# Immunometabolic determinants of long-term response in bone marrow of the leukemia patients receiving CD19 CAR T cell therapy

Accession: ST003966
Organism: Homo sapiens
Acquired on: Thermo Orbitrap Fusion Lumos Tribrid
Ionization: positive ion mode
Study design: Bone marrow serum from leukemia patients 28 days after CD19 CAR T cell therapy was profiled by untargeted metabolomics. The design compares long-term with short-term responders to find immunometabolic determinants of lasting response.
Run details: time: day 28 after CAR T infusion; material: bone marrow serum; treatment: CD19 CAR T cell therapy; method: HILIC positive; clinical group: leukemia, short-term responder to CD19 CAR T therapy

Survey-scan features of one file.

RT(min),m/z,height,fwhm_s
1.00,377.1663,1.2e6,60
1.00,101.0597,9.3e5,3
1.00,237.2214,9.1e5,2
1.00,345.2255,8.6e5,2
1.00,228.0198,7.6e5,3
1.00,253.0203,7.6e5,2
1.00,280.1366,7.5e5,3
1.00,542.3901,6.0e5,4
1.00,239.1489,5.6e5,59
1.00,441.3941,5.3e5,2
1.01,426.1314,1.5e6,3
1.01,351.2530,1.2e6,5
1.01,484.3486,1.2e6,3
1.02,594.5091,1.7e6,2
1.02,553.4825,1.1e6,3
1.02,195.1379,1.1e6,3
1.02,568.4930,9.4e5,2
1.02,596.5246,8.5e5,3
1.02,171.1379,1.8e6,2
1.02,389.3414,1.8e6,3
1.02,549.4509,1.6e6,2
1.02,97.0648,1.4e6,3
1.02,135.1168,1.3e6,3
1.02,477.3938,1.3e6,2
1.02,175.1482,1.2e6,3
1.02,106.0651,1.2e6,2
1.02,293.2114,1.2e6,3
1.02,117.0910,1.1e6,4
1.02,197.1536,9.7e5,2
1.02,461.3615,7.5e5,3
1.02,99.0805,7.1e5,4
1.03,421.3678,1.7e6,6
1.03,419.3522,1.7e6,2
1.03,107.0855,1.6e6,3
1.03,147.1169,1.6e6,2
1.03,123.1168,1.5e6,2
1.03,151.1118,1.4e6,2
1.03,121.1012,1.4e6,2
1.03,528.3744,1.4e6,3
1.03,401.3410,1.4e6,2
1.03,79.0416,1.2e6,2
1.03,293.2476,1.2e6,2
1.03,419.3885,1.1e6,4
1.03,93.0699,1.1e6,3
1.03,429.3370,1.1e6,3
1.03,417.3359,1.1e6,2
1.03,149.1325,9.5e5,3
1.03,123.0804,9.2e5,8
1.03,97.1011,8.7e5,5
1.03,139.1118,8.3e5,4
1.03,405.3369,8.2e5,3
1.03,433.3311,8.0e5,4
1.03,125.0961,7.6e5,4
1.07,104.5243,1.8e6,3
1.07,234.1726,1.7e6,5
1.10,729.5896,1.1e6,7
1.11,689.5587,6.2e5,7
1.11,89.0597,5.8e5,6
1.13,251.1853,1.4e6,5
1.13,444.3168,6.7e5,5
1.13,428.3738,5.5e5,3
1.13,86.9521,4.6e5,2
1.13,488.3424,3.9e5,5
1.13,768.5534,3.8e5,3
1.14,772.5839,1.3e6,4
1.14,733.5568,1.0e6,4
1.14,84.2853,9.2e5,4
1.14,769.5932,8.0e5,5
1.14,795.6089,6.6e5,3
1.14,84.2868,5.1e5,4
1.14,792.5894,4.7e5,2
1.14,84.3968,4.1e5,3
1.15,744.5535,5.5e5,6
1.16,223.1546,5.5e5,7
1.16,234.6877,5.4e5,5
1.17,74.0964,1.7e6,8
1.17,400.3420,1.6e6,4
1.17,424.3421,1.3e6,5
1.17,274.2739,7.3e5,9
1.17,231.3537,3.9e5,6
1.17,186.2216,2.9e5,7
1.18,193.1434,1.0e6,6
1.18,342.2486,8.9e5,6
1.18,281.1956,7.0e5,4
1.18,416.2852,6.7e5,6
1.18,234.1346,5.6e5,3
1.18,215.1253,5.2e5,4
1.18,117.0910,3.1e5,4
1.19,544.3394,1.5e6,3
1.19,143.0615,1.2e6,4
1.19,546.3547,9.3e5,2
1.19,386.2749,9.3e5,6
1.19,209.1384,8.4e5,10
1.19,372.2590,7.5e5,9
1.19,480.3449,7.2e5,3
1.19,348.1069,7.1e5,7
1.19,430.3011,7.1e5,6
1.19,568.3398,6.5e5,2
1.19,279.1341,6.0e5,3
1.19,325.2222,5.6e5,6
1.19,398.3265,4.6e5,3
1.19,570.3553,4.2e5,4
1.20,267.1803,9.5e5,6
1.20,328.2331,9.0e5,6
1.20,520.3393,8.7e5,2
1.20,331.1325,8.0e5,3
1.20,311.2065,5.7e5,8
1.20,95.0603,5.4e5,5
1.20,235.2143,4.1e5,3
1.20,100.0756,1.3e6,3
1.20,338.1225,3.0e5,9
1.21,316.2119,1.7e6,9
1.21,253.0200,4.6e5,9
1.21,251.1753,4.0e5,4
1.21,535.0766,3.3e5,4
1.21,340.0720,3.0e5,8
1.21,211.9927,2.1e5,8
1.21,384.2958,2.0e5,5
1.22,342.1336,5.9e5,10
1.22,358.1649,4.4e5,4
1.22,351.1256,3.7e5,8
1.22,156.1383,2.9e5,22
1.22,284.2065,2.8e5,4
1.22,124.0757,2.8e5,5
1.22,196.1332,2.7e5,6
1.22,97.0396,2.6e5,10
1.22,106.0862,2.1e5,9
1.23,256.8507,6.7e5,3
1.23,384.7721,5.1e5,5
1.23,104.9923,4.2e5,9
1.23,130.0861,2.1e5,7
1.23,537.1916,2.1e5,4
1.24,380.0987,4.5e5,9
1.24,104.1070,3.6e5,9
1.24,198.1488,2.0e5,6
1.24,165.9829,1.8e5,3
1.25,458.3325,2.6e5,3
1.26,257.0115,5.9e5,6
1.26,235.2062,5.7e5,13
1.26,315.1341,4.9e5,12
1.26,305.2687,4.0e5,14
1.26,253.0220,3.2e5,3
1.26,281.1956,3.0e5,4
1.26,545.3429,2.3e5,5
1.26,502.3582,2.2e5,5
1.26,287.1102,2.0e5,3
1.26,330.2639,1.9e5,6
1.27,199.1693,8.4e5,6
1.27,322.2954,3.6e5,21
1.27,138.0743,2.8e5,7
1.27,354.3366,2.2e5,7
1.28,181.1588,7.3e5,10
1.28,436.2696,1.7e5,3
1.29,196.1260,2.6e5,10
1.30,178.2877,1.2e6,3
1.30,295.1079,9.6e5,3
1.30,361.2222,4.9e5,3
1.30,383.2041,4.4e5,4
1.30,271.1442,4.1e5,3
1.30,301.1182,4.1e5,3
1.30,243.1827,3.4e5,6
1.30,255.1133,2.8e5,3
1.30,141.1022,2.1e5,4
1.30,225.1022,2.0e5,2
1.30,237.1803,1.5e5,3
1.31,95.0855,1.3e6,2
1.31,91.0542,1.2e6,4
1.31,264.1759,4.1e5,7
1.31,594.5083,3.3e5,3
1.31,424.3635,2.1e5,7
1.31,172.1163,1.8e5,11
1.31,102.0913,1.7e5,4
1.32,325.2222,4.2e5,6
1.32,270.1915,2.3e5,4
1.32,336.3111,2.1e5,8
1.32,461.2073,1.9e5,6
1.33,576.4702,1.1e6,6
1.33,313.2739,9.5e5,5
1.33,179.1431,8.5e5,7
1.33,254.2561,8.4e5,4
1.33,562.4911,7.4e5,6
1.33,352.3210,7.2e5,100
1.33,592.4939,7.2e5,3
1.33,163.1481,5.3e5,10
1.33,153.1274,5.1e5,9
1.33,171.1379,4.6e5,5
1.33,136.0757,4.4e5,10
1.33,314.2175,4.1e5,7
1.33,125.0961,3.7e5,6
1.33,301.2645,3.6e5,4
1.33,79.0416,3.4e5,8
1.33,137.0961,3.2e5,9
1.33,545.4925,2.8e5,5
1.33,596.5242,2.7e5,4
1.33,729.5910,2.4e5,6
1.33,219.1747,2.0e5,3
1.33,546.3827,1.9e5,3
1.34,558.4724,9.5e5,3
1.34,573.4514,8.8e5,6
1.34,444.3168,5.6e5,6
